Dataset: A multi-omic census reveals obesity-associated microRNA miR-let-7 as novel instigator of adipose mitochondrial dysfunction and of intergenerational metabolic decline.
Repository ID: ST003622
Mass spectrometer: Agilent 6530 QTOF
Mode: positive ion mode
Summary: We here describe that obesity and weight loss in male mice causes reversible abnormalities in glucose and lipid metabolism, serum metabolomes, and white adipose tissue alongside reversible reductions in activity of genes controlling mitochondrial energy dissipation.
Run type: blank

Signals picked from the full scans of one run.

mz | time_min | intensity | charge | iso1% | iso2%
317.122 | 4.27 | 1.5e3 | - | - | -
173.079 | 4.27 | 1.2e3 | - | - | -
319.134 | 4.27 | 1.1e3 | - | - | -
283.171 | 4.27 | 8.4e2 | - | - | -
448.273 | 4.28 | 9.6e2 | - | - | -
181.988 | 4.28 | 8.7e2 | - | - | -
184.989 | 4.28 | 8.3e2 | - | - | -
145.031 | 4.29 | 1.4e3 | - | - | -
198.000 | 4.29 | 9.4e2 | - | - | -
223.989 | 4.29 | 1.8e3 | - | - | -
413.263 | 4.29 | 9.5e2 | - | - | -
352.103 | 4.29 | 8.6e2 | - | - | -
273.086 | 4.30 | 2.4e3 | - | - | -
665.255 | 4.30 | 1.9e3 | - | - | -
341.116 | 4.30 | 1.3e3 | - | - | -
133.088 | 4.30 | 8.0e2 | - | - | -
109.946 | 4.30 | 1.0e3 | - | - | -
503.243 | 4.30 | 1.0e3 | - | - | -
326.138 | 4.30 | 9.1e2 | - | - | -
508.203 | 4.30 | 8.1e2 | - | - | -
136.054 | 4.31 | 1.5e3 | - | - | -
223.992 | 4.31 | 1.7e3 | - | - | -
716.124 | 4.31 | 1.1e3 | - | - | -
291.122 | 4.32 | 8.9e2 | - | - | -
517.291 | 4.32 | 1.6e3 | 1 | 28 | -
283.166 | 4.32 | 8.9e2 | - | - | -
289.127 | 4.33 | 3.4e3 | - | - | -
239.144 | 4.33 | 1.5e3 | - | - | -
369.168 | 4.33 | 1.2e3 | - | - | -
285.171 | 4.33 | 1.0e3 | - | - | -
375.153 | 4.34 | 2.0e3 | - | - | -
184.984 | 4.34 | 1.2e3 | - | - | -
199.095 | 4.34 | 1.1e3 | - | - | -
658.306 | 4.34 | 7.6e2 | - | - | -
192.101 | 4.34 | 2.0e3 | - | - | -
113.964 | 4.35 | 1.3e3 | - | - | -
102.088 | 4.35 | 1.0e3 | - | - | -
419.314 | 4.35 | 9.3e2 | 1 | 35 | -
161.052 | 4.35 | 9.0e2 | - | - | -
421.166 | 4.35 | 8.8e2 | - | - | -
